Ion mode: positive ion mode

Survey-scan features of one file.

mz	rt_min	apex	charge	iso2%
145.960	14.70	3.0e1	-	-
100.013	14.70	2.0e1	-	-
291.612	14.70	1.5e1	-	-
620.628	14.71	1.6e1	-	-
578.206	14.71	1.4e1	-	-
526.555	14.71	1.3e1	-	-
538.210	14.71	1.2e1	-	-
541.200	14.71	4.1e1	-	-
622.635	14.71	1.5e1	-	-
244.891	14.71	1.1e1	-	-
604.577	14.72	1.6e1	-	-
468.470	14.72	1.3e1	-	-
606.597	14.72	1.3e1	-	-
117.964	14.72	1.3e1	-	-
538.541	14.73	2.0e1	-	-
550.534	14.73	1.3e1	-	-
560.521	14.73	1.0e1	-	-
270.598	14.74	1.2e1	-	-
466.448	14.74	1.1e1	-	-
584.511	14.74	1.1e1	-	-
541.194	14.75	3.4e1	-	-
165.997	14.75	2.2e1	-	-
610.614	14.75	1.5e1	-	-
504.461	14.75	1.5e1	-	-
100.011	14.75	1.5e1	-	-
637.302	14.75	1.3e1	-	-
548.529	14.75	1.3e1	-	-
178.998	14.75	1.0e1	-	-
467.288	14.76	2.4e1	-	-
580.597	14.76	1.9e1	-	-
620.618	14.76	1.9e1	-	-
650.657	14.76	1.0e1	-	-
186.986	14.76	3.8e1	-	-
158.972	14.76	1.6e1	-	-
182.198	14.76	1.5e1	-	-
454.440	14.76	1.3e1	-	-
223.995	14.77	3.3e1	-	-
284.918	14.77	2.8e1	-	-
494.480	14.77	2.7e1	-	-
532.483	14.78	1.8e1	-	-
539.201	14.79	3.8e1	-	-
286.915	14.79	2.0e1	-	-
507.468	14.79	1.2e1	-	-
101.010	14.79	1.2e1	-	-
456.468	14.79	1.1e1	-	-
540.448	14.79	1.1e1	-	-
245.890	14.80	3.0e1	-	-
137.967	14.81	1.7e1	-	-
610.635	14.81	1.6e1	-	-
585.519	14.81	1.0e1	-	-
487.370	14.81	1.0e1	-	-
144.988	14.82	2.5e1	-	-
522.500	14.82	1.8e1	-	-
536.536	14.82	1.8e1	-	-
602.569	14.82	1.3e1	-	-
187.986	14.82	1.0e1	-	-
510.501	14.82	1.8e1	-	-
578.571	14.82	1.7e1	-	-
537.195	14.82	1.6e1	-	-
493.465	14.82	1.1e1	-	-
541.211	14.83	2.9e1	-	-
113.970	14.83	1.7e1	-	-
156.992	14.83	1.3e1	-	-
314.281	14.84	2.0e1	-	-
101.014	14.84	1.5e1	-	-
125.977	14.84	1.0e1	-	-
484.490	14.84	1.0e1	-	-
524.527	14.85	2.1e1	-	-
467.278	14.85	1.9e1	-	-
496.491	14.85	1.9e1	-	-
632.638	14.85	1.1e1	-	-
256.916	14.85	1.1e1	-	-
532.496	14.86	2.0e1	-	-
644.622	14.86	1.3e1	-	-
497.489	14.86	1.1e1	-	-
606.605	14.87	1.6e1	-	-
596.616	14.87	1.5e1	-	-
516.461	14.87	1.3e1	-	-
617.439	14.87	1.1e1	-	-
482.476	14.87	1.9e1	-	-
492.456	14.87	1.7e1	-	-
141.990	14.88	4.9e1	-	-
552.557	14.88	2.3e1	-	-
616.589	14.88	2.2e1	-	-
466.434	14.89	2.1e1	-	-
608.617	14.89	1.7e1	-	-
634.635	14.89	1.7e1	-	-
534.510	14.89	1.7e1	-	-
560.526	14.89	1.4e1	-	-
637.316	14.89	1.2e1	-	-
520.494	14.90	2.2e1	-	-
158.968	14.90	2.1e1	-	-
548.529	14.90	2.0e1	-	-
302.985	14.90	1.9e1	-	-
494.489	14.90	1.8e1	-	-
553.554	14.90	1.6e1	-	-
656.611	14.90	1.0e1	-	-
610.632	14.91	1.5e1	-	-
621.617	14.91	1.3e1	-	-
605.603	14.91	1.1e1	-	-
284.918	14.92	4.5e1	-	-
508.501	14.92	2.6e1	-	-
554.561	14.92	2.1e1	-	-
518.472	14.92	1.8e1	1	-
282.919	14.92	1.6e1	-	-
182.197	14.92	1.6e1	-	-
523.496	14.92	1.6e1	-	-
602.576	14.92	1.3e1	-	-
183.971	14.92	1.1e1	-	-
538.538	14.93	2.5e1	1	-
618.601	14.93	2.1e1	-	-
506.479	14.93	1.7e1	-	-
505.268	14.93	1.7e1	-	-
137.966	14.93	1.3e1	-	-
537.527	14.93	1.1e1	-	-
510.497	14.93	2.7e1	-	-
648.649	14.93	1.9e1	-	-
539.209	14.93	1.8e1	3	-
485.295	14.93	1.7e1	-	-
526.542	14.93	1.6e1	-	-
244.891	14.93	1.5e1	-	-
354.932	14.93	1.4e1	-	-
679.451	14.93	1.1e1	-	-
467.288	14.93	1.0e1	-	-
465.263	14.94	3.3e1	-	-
338.352	14.94	1.4e1	-	-
447.262	14.95	2.9e1	-	-
594.596	14.95	1.8e1	-	-
137.969	14.95	1.6e1	-	-
574.533	14.95	1.5e1	-	-
507.274	14.96	4.2e1	-	-
494.471	14.97	1.9e1	-	-
580.207	14.97	1.4e1	-	-
470.474	14.97	1.3e1	-	-
113.519	14.97	1.1e1	-	-
652.687	14.97	1.0e1	-	-
534.510	14.98	2.5e1	-	-
646.632	14.98	1.8e1	-	-
102.510	14.98	1.1e1	-	-
496.486	14.98	2.9e1	-	-
482.471	14.98	2.5e1	-	-
466.437	14.98	1.8e1	-	-
674.654	14.98	1.5e1	-	-
225.000	14.98	1.1e1	-	-
561.538	14.98	1.0e1	-	-
622.641	14.99	2.0e1	-	-
560.519	14.99	1.9e1	-	-
183.967	14.99	1.4e1	-	-
156.995	14.99	1.3e1	-	-
508.498	15.00	2.9e1	-	-
660.656	15.00	2.1e1	-	-
179.000	15.00	2.0e1	-	-
577.556	15.00	1.8e1	-	-
609.620	15.00	1.3e1	-	-
337.173	15.01	3.5e1	-	-
606.598	15.01	2.5e1	-	-
616.601	15.01	1.6e1	-	-
543.203	15.01	1.5e1	-	-
282.915	15.01	1.3e1	-	-
647.643	15.01	1.2e1	-	-
338.181	15.01	1.1e1	-	-
339.170	15.02	2.0e1	-	-
546.517	15.02	1.7e1	-	-
449.267	15.02	1.6e1	-	-
246.883	15.02	1.1e1	-	-
338.348	15.03	2.4e1	-	-
592.573	15.03	2.3e1	-	-
494.821	15.03	1.9e1	-	-
539.204	15.03	1.7e1	3	-
465.273	15.03	1.4e1	-	-
103.961	15.03	1.3e1	-	-
578.579	15.04	2.6e1	-	-
638.662	15.04	1.5e1	-	-
528.428	15.04	1.0e1	-	-
620.617	15.04	3.1e1	-	-
534.501	15.04	2.6e1	-	-
511.521	15.04	1.4e1	-	-
225.000	15.04	1.1e1	-	-
180.003	15.04	1.0e1	-	-
526.544	15.06	2.1e1	-	-
642.620	15.06	1.9e1	-	-
244.894	15.06	1.7e1	-	-
482.480	15.06	1.6e1	-	-
499.519	15.06	1.1e1	-	-
507.278	15.07	3.4e1	1	-
524.521	15.07	2.9e1	-	-
494.476	15.07	2.4e1	1	-
596.622	15.07	1.9e1	-	-
672.649	15.07	1.4e1	-	-
690.693	15.07	1.4e1	-	-
504.473	15.07	1.4e1	-	-
562.546	15.08	3.1e1	-	-
520.492	15.08	2.9e1	-	-
560.527	15.08	2.7e1	-	-
146.981	15.08	2.5e1	-	-
512.525	15.08	2.1e1	-	-
525.516	15.08	1.9e1	-	-
256.916	15.08	1.9e1	-	-
182.195	15.08	1.7e1	-	-
572.518	15.08	1.6e1	-	-
